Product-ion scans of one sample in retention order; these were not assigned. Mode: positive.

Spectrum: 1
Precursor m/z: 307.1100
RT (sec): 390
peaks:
95.085 <43>
105.032 <377>
107.083 <43>
123.041 <48>
135.081 <44>
149.059 <239>
163.074 <89>
165.088 <999>
166.092 <67>
167.102 <51>
179.105 <208>
181.118 <41>
193.120 <169>
215.017 <42>
288.193 <52>
289.184 <42>
291.190 <58>
//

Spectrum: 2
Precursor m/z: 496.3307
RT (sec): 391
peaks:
86.097 <53>
104.106 <271>
124.998 <56>
184.070 <999>
185.073 <63>
258.106 <26>
313.268 <57>
478.319 <31>
496.332 <208>
//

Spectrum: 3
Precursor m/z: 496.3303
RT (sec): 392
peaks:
86.096 <80>
104.106 <254>
124.998 <70>
184.070 <999>
185.074 <63>
258.103 <31>
313.269 <45>
478.318 <29>
496.331 <173>
//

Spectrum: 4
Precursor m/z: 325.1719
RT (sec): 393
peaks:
95.086 <26>
98.983 <433>
105.033 <24>
109.100 <22>
110.982 <166>
116.993 <28>
136.998 <204>
138.977 <667>
139.979 <37>
149.057 <35>
155.009 <21>
156.987 <999>
157.994 <25>
174.997 <52>
197.007 <31>
213.047 <108>
215.020 <27>
//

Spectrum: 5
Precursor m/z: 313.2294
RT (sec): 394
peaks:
105.032 <308>
125.058 <26>
149.057 <999>
150.061 <65>
313.229 <126>
//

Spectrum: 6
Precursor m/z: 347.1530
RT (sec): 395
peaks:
105.032 <999>
106.035 <467>
107.037 <122>
149.056 <42>
160.988 <22>
163.072 <428>
164.076 <454>
165.078 <253>
178.999 <38>
197.008 <74>
215.018 <95>
235.028 <23>
//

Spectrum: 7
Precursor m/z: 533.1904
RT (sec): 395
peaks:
105.032 <900>
106.035 <69>
163.072 <733>
164.076 <87>
178.998 <39>
197.008 <75>
215.019 <129>
255.049 <21>
301.103 <23>
341.062 <27>
359.073 <58>
362.121 <855>
363.125 <107>
364.120 <21>
381.094 <21>
399.104 <96>
400.108 <25>
503.128 <999>
504.131 <324>
505.133 <64>
521.138 <123>
522.141 <37>
//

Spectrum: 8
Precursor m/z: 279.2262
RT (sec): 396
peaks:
67.054 <336>
79.053 <265>
81.069 <981>
82.073 <39>
91.053 <149>
93.069 <321>
95.084 <999>
96.090 <64>
97.098 <36>
105.067 <101>
107.084 <265>
109.100 <340>
110.104 <72>
119.084 <82>
121.100 <162>
123.079 <37>
123.116 <120>
131.083 <178>
133.100 <107>
135.077 <42>
135.114 <212>
137.127 <72>
145.099 <115>
147.114 <62>
149.092 <71>
149.130 <124>
151.146 <43>
163.110 <47>
163.144 <47>
173.129 <112>
178.999 <45>
195.135 <37>
197.009 <112>
209.148 <42>
215.018 <236>
216.021 <52>
//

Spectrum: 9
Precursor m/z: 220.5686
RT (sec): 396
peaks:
77.038 <123>
95.048 <145>
105.033 <699>
106.033 <34>
116.996 <26>
148.988 <47>
150.981 <235>
151.985 <24>
160.988 <137>
165.992 <21>
168.991 <129>
178.998 <332>
180.003 <42>
197.009 <591>
202.012 <21>
212.979 <32>
215.019 <999>
216.022 <106>
//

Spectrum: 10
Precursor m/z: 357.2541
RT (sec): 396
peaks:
83.084 <21>
105.032 <905>
106.035 <50>
121.100 <20>
135.114 <24>
163.073 <999>
164.076 <46>
265.247 <28>
357.254 <347>
//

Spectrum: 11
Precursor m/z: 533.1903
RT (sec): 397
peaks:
105.032 <999>
106.035 <82>
163.073 <770>
164.076 <81>
178.999 <49>
197.008 <85>
215.019 <134>
301.104 <21>
341.063 <25>
359.072 <50>
362.121 <803>
363.124 <103>
381.094 <20>
399.104 <93>
400.109 <23>
503.128 <977>
504.131 <327>
505.132 <62>
507.125 <21>
521.139 <117>
522.142 <35>
//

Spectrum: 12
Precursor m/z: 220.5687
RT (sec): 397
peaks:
77.039 <93>
95.048 <133>
105.032 <815>
106.035 <72>
116.998 <36>
150.959 <28>
150.981 <229>
151.983 <24>
160.987 <126>
165.992 <44>
168.992 <173>
178.998 <301>
184.000 <33>
197.009 <668>
198.010 <28>
199.043 <24>
200.981 <28>
201.005 <23>
202.012 <26>
209.021 <44>
212.977 <26>
215.018 <999>
216.024 <110>
//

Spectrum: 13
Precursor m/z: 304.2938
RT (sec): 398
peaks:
91.053 <887>
92.057 <97>
212.233 <999>
213.237 <145>
304.294 <876>
//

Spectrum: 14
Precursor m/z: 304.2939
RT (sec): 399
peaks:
91.053 <999>
92.056 <76>
105.034 <25>
212.233 <873>
213.237 <149>
304.294 <680>
//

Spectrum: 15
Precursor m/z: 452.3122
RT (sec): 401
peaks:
89.058 <145>
101.095 <87>
105.032 <57>
107.068 <90>
111.043 <137>
113.057 <20>
127.073 <26>
145.120 <302>
146.123 <20>
149.058 <57>
155.067 <999>
156.070 <114>
157.083 <249>
163.072 <27>
163.130 <385>
164.076 <20>
164.134 <35>
173.078 <157>
217.103 <160>
218.106 <25>
237.121 <25>
255.155 <108>
261.128 <86>
273.164 <45>
285.058 <23>
295.067 <80>
313.154 <23>
317.190 <214>
318.191 <47>
331.146 <42>
//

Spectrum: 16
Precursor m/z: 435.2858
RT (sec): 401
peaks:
83.049 <23>
89.059 <158>
101.094 <87>
105.032 <21>
107.068 <53>
111.042 <152>
113.058 <38>
127.073 <49>
129.052 <24>
145.119 <113>
149.058 <32>
155.068 <999>
156.072 <80>
157.083 <177>
163.071 <25>
163.130 <195>
164.132 <22>
173.078 <135>
217.105 <71>
255.154 <38>
261.126 <44>
317.190 <100>
//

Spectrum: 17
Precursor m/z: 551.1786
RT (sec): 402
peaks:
105.032 <106>
149.057 <999>
150.060 <103>
193.082 <69>
//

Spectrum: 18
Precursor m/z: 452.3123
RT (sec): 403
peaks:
89.059 <233>
101.095 <127>
105.032 <125>
107.068 <87>
108.071 <32>
111.041 <182>
113.058 <57>
127.071 <37>
133.083 <32>
145.120 <278>
147.112 <36>
149.057 <111>
154.932 <39>
155.067 <999>
156.073 <123>
157.082 <285>
163.074 <84>
163.129 <455>
164.077 <61>
173.077 <145>
187.147 <35>
197.011 <34>
217.103 <137>
218.105 <34>
255.155 <86>
261.124 <61>
262.128 <33>
285.061 <40>
295.067 <105>
313.152 <54>
317.190 <203>
318.193 <45>
331.145 <216>
332.144 <39>
449.277 <86>
450.278 <55>
//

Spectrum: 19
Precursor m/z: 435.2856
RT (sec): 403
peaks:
89.059 <170>
101.097 <45>
105.032 <111>
107.068 <52>
111.043 <166>
113.055 <46>
121.099 <27>
127.072 <40>
139.071 <29>
145.120 <171>
149.058 <73>
155.068 <999>
156.071 <116>
157.083 <179>
158.087 <29>
163.073 <99>
163.130 <182>
164.076 <29>
173.076 <130>
217.103 <100>
218.104 <22>
255.153 <28>
261.130 <60>
271.058 <35>
317.189 <55>
353.168 <32>
//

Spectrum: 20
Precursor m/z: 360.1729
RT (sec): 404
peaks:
95.048 <26>
105.032 <971>
106.035 <80>
163.072 <999>
164.075 <95>
178.998 <40>
197.007 <71>
215.018 <124>
//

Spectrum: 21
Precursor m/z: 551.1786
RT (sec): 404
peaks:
105.032 <141>
149.057 <999>
150.060 <106>
163.072 <102>
193.082 <59>
333.086 <45>
//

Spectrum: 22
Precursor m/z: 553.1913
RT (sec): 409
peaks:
95.085 <14>
99.077 <9>
105.031 <93>
106.048 <69>
109.099 <15>
121.063 <19>
125.093 <13>
133.061 <11>
133.085 <20>
149.056 <151>
149.096 <12>
150.062 <27>
151.070 <13>
151.112 <11>
163.071 <152>
164.080 <13>
165.075 <12>
167.103 <11>
227.125 <22>
229.979 <16>
233.075 <16>
245.129 <12>
293.201 <30>
316.995 <12>
333.021 <13>
333.087 <264>
334.089 <44>
362.123 <16>
388.299 <36>
431.115 <11>
431.158 <135>
432.159 <39>
503.127 <15>
550.299 <12>
551.308 <10>
553.192 <999>
//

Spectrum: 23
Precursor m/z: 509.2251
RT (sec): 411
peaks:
89.058 <36>
99.078 <49>
105.032 <712>
106.035 <66>
109.099 <24>
133.085 <38>
149.056 <23>
163.072 <999>
164.077 <130>
165.077 <23>
178.999 <32>
184.996 <43>
197.007 <83>
200.057 <22>
209.062 <45>
215.017 <144>
215.086 <26>
240.085 <41>
249.092 <55>
261.070 <65>
277.067 <26>
295.078 <72>
301.102 <355>
313.094 <28>
319.043 <136>
362.119 <978>
363.120 <79>
364.116 <24>
381.093 <107>
382.091 <23>
399.102 <530>
400.105 <100>
401.108 <31>
503.124 <761>
504.127 <220>
505.133 <36>
//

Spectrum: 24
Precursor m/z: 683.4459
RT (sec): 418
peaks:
73.031 <66>
80.057 <81>
85.103 <81>
87.047 <115>
89.062 <582>
102.070 <243>
121.067 <389>
124.083 <241>
131.073 <80>
133.089 <999>
134.092 <56>
135.083 <59>
144.080 <105>
146.097 <130>
147.083 <162>
149.098 <88>
155.102 <178>
163.115 <50>
165.094 <217>
166.094 <97>
175.099 <66>
177.115 <466>
209.121 <63>
221.142 <101>
247.210 <560>
248.213 <100>
273.226 <52>
291.237 <398>
292.240 <79>
407.211 <83>
451.236 <73>
495.263 <63>
680.412 <692>
680.914 <471>
681.415 <255>
681.916 <67>
//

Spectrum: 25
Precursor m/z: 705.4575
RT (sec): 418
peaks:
80.058 <79>
85.103 <88>
87.047 <134>
89.062 <509>
102.070 <188>
121.067 <355>
124.084 <236>
131.073 <78>
133.088 <999>
134.092 <75>
135.084 <54>
144.079 <117>
146.097 <127>
147.083 <168>
149.098 <86>
155.102 <152>
165.094 <191>
166.094 <122>
168.111 <56>
175.099 <71>
177.115 <494>
188.107 <73>
209.121 <71>
221.142 <117>
247.210 <525>
248.213 <115>
273.226 <54>
291.237 <407>
292.239 <91>
407.210 <99>
451.237 <102>
495.263 <80>
702.426 <803>
702.927 <584>
703.430 <319>
703.931 <107>
//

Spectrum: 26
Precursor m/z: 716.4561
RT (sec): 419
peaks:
85.104 <106>
87.047 <110>
89.062 <584>
121.067 <181>
124.083 <69>
131.073 <109>
133.089 <999>
134.092 <75>
144.080 <284>
147.083 <174>
149.099 <92>
155.103 <73>
165.094 <167>
166.093 <254>
175.102 <86>
177.115 <542>
188.107 <146>
191.110 <64>
209.120 <69>
210.122 <65>
221.142 <183>
247.209 <648>
248.213 <142>
273.227 <76>
291.237 <532>
292.239 <99>
363.184 <128>
407.211 <288>
451.236 <337>
452.242 <81>
495.264 <241>
539.292 <91>
691.405 <174>
691.907 <128>
713.421 <129>
713.926 <87>
//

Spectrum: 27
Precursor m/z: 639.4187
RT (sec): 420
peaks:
71.088 <57>
73.031 <70>
80.057 <90>
85.104 <78>
87.047 <117>
89.062 <516>
102.070 <183>
121.068 <441>
122.071 <51>
124.084 <208>
131.073 <55>
133.089 <871>
134.092 <59>
135.084 <56>
144.080 <96>
146.097 <98>
147.084 <163>
149.099 <76>
155.103 <120>
165.094 <208>
166.095 <91>
175.100 <49>
177.116 <390>
188.107 <55>
221.143 <93>
247.210 <545>
248.215 <120>
291.238 <307>
292.241 <70>
407.212 <97>
451.237 <88>
495.266 <74>
636.387 <999>
636.888 <660>
637.390 <331>
637.890 <97>
//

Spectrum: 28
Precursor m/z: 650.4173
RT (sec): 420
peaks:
71.088 <77>
85.104 <136>
87.046 <88>
89.062 <645>
121.068 <314>
124.083 <80>
133.088 <999>
134.094 <74>
135.084 <86>
144.080 <296>
147.084 <211>
149.099 <118>
163.114 <104>
165.094 <205>
166.094 <245>
177.116 <492>
188.107 <77>
209.121 <77>
221.143 <158>
247.210 <777>
248.214 <142>
291.237 <563>
292.241 <118>
363.185 <141>
407.211 <379>
408.216 <99>
451.238 <431>
452.240 <85>
495.265 <328>
496.268 <94>
539.290 <111>
625.365 <179>
625.867 <112>
647.387 <93>
//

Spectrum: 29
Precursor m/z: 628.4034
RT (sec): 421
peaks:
71.089 <98>
85.104 <127>
87.046 <112>
89.062 <691>
117.094 <77>
121.067 <349>
124.084 <84>
131.073 <80>
133.089 <999>
134.092 <78>
135.084 <86>
144.080 <277>
147.083 <209>
149.099 <138>
163.115 <85>
165.094 <217>
166.094 <198>
177.115 <541>
188.108 <96>
221.143 <151>
247.210 <715>
248.213 <136>
273.225 <72>
291.237 <494>
292.242 <117>
363.185 <150>
407.211 <421>
408.216 <93>
451.238 <433>
452.243 <117>
495.266 <332>
496.267 <102>
539.295 <120>
603.350 <139>
625.371 <95>
//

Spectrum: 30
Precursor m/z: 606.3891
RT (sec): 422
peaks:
85.104 <141>
87.047 <138>
89.062 <637>
121.067 <386>
133.089 <999>
135.084 <99>
144.080 <225>
147.083 <225>
149.099 <149>
163.078 <104>
163.114 <105>
165.094 <230>
166.094 <184>
177.115 <419>
188.107 <81>
221.143 <135>
247.209 <679>
248.213 <141>
291.237 <468>
363.182 <171>
407.210 <343>
408.215 <96>
409.354 <80>
451.237 <462>
452.242 <115>
495.264 <341>
496.265 <91>
539.295 <132>
581.333 <157>
603.362 <96>
//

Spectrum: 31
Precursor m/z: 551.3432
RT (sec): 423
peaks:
73.031 <10>
85.103 <15>
89.062 <64>
102.070 <16>
121.067 <72>
122.071 <8>
124.083 <15>
133.088 <90>
135.083 <12>
144.079 <19>
147.084 <27>
149.099 <14>
165.094 <25>
166.094 <15>
177.116 <47>
247.209 <66>
248.213 <9>
251.085 <10>
291.236 <31>
363.181 <10>
407.208 <19>
451.237 <23>
495.262 <16>
526.312 <10>
548.329 <175>
548.832 <122>
549.332 <72>
549.831 <15>
551.338 <999>
//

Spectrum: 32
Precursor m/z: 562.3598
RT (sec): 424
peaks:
85.105 <148>
89.062 <725>
102.069 <170>
105.035 <192>
121.066 <522>
125.099 <133>
133.088 <916>
135.082 <135>
144.079 <201>
147.083 <381>
149.062 <854>
149.099 <175>
163.078 <999>
165.093 <247>
166.092 <159>
177.115 <463>
189.114 <135>
193.089 <113>
227.132 <217>
247.210 <591>
248.213 <158>
291.236 <392>
292.237 <131>
347.115 <359>
363.181 <202>
371.244 <130>
407.210 <512>
445.188 <219>
451.236 <458>
452.239 <135>
495.263 <329>
537.310 <157>
539.294 <210>
559.336 <149>
//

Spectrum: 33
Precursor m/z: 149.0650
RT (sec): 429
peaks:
77.042 <211>
78.046 <46>
95.053 <245>
105.038 <999>
106.044 <52>
149.065 <197>
//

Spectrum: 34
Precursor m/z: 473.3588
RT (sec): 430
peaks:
71.088 <7>
85.106 <11>
87.046 <7>
89.063 <28>
93.075 <6>
95.090 <10>
121.070 <7>
121.107 <10>
133.091 <36>
144.083 <11>
166.097 <8>
167.075 <9>
177.117 <12>
195.071 <6>
221.051 <25>
239.062 <17>
251.062 <7>
251.091 <8>
277.103 <9>
353.208 <7>
371.222 <13>
381.323 <12>
393.332 <8>
427.336 <23>
428.336 <7>
450.295 <9>
471.317 <16>
473.361 <999>
//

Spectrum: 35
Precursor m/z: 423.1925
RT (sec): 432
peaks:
89.064 <13>
105.037 <19>
133.090 <18>
157.110 <11>
163.058 <28>
163.083 <21>
181.001 <10>
207.051 <9>
243.111 <8>
251.090 <8>
301.151 <385>
302.156 <63>
303.157 <14>
353.214 <35>
371.224 <73>
372.230 <18>
420.296 <332>
421.239 <16>
421.298 <77>
423.193 <999>
//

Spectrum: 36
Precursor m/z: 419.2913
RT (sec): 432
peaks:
105.038 <51>
133.091 <8>
142.066 <12>
163.081 <105>
164.084 <9>
171.067 <8>
277.108 <6>
293.144 <34>
294.152 <6>
301.151 <37>
353.211 <9>
371.224 <18>
416.258 <5>
416.756 <6>
419.291 <999>
//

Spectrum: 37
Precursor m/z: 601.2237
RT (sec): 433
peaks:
89.063 <30>
105.038 <6>
121.070 <16>
133.091 <40>
144.083 <7>
149.064 <13>
163.081 <10>
166.097 <6>
177.117 <20>
233.086 <203>
234.090 <26>
261.119 <10>
261.229 <14>
305.257 <9>
381.107 <239>
382.110 <49>
383.114 <8>
407.218 <6>
409.146 <6>
421.141 <6>
451.247 <7>
479.183 <95>
480.185 <20>
481.186 <7>
599.375 <27>
601.224 <999>
//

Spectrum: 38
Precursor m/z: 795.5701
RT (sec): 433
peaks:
89.063 <7>
133.090 <15>
177.119 <9>
792.621 <6>
793.553 <21>
795.570 <999>
//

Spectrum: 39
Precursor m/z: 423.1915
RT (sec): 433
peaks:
85.105 <28>
89.063 <59>
105.036 <29>
109.106 <16>
133.090 <46>
152.997 <31>
161.137 <18>
162.985 <26>
163.056 <38>
163.082 <17>
171.124 <20>
179.053 <18>
180.996 <45>
207.062 <19>
265.264 <19>
274.187 <28>
301.151 <349>
302.157 <64>
353.207 <52>
371.225 <111>
372.233 <20>
415.197 <19>
420.293 <482>
421.295 <92>
423.192 <999>
//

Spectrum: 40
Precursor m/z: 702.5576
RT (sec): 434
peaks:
71.090 <40>
85.105 <130>
87.048 <47>
89.064 <496>
99.120 <59>
111.120 <35>
113.136 <65>
117.095 <70>
127.153 <68>
131.075 <41>
133.090 <999>
134.095 <77>
144.081 <35>
166.095 <31>
175.103 <75>
177.118 <496>
178.120 <61>
183.217 <41>
221.146 <175>
261.229 <56>
265.174 <47>
271.272 <50>
305.257 <38>
309.202 <30>
315.301 <68>
353.228 <31>
365.148 <123>
407.220 <39>
451.244 <33>
495.273 <37>
503.323 <82>
504.325 <31>
685.531 <260>
686.535 <99>
699.440 <53>
702.561 <430>
//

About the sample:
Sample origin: Homo sapiens
MS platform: maXis
Study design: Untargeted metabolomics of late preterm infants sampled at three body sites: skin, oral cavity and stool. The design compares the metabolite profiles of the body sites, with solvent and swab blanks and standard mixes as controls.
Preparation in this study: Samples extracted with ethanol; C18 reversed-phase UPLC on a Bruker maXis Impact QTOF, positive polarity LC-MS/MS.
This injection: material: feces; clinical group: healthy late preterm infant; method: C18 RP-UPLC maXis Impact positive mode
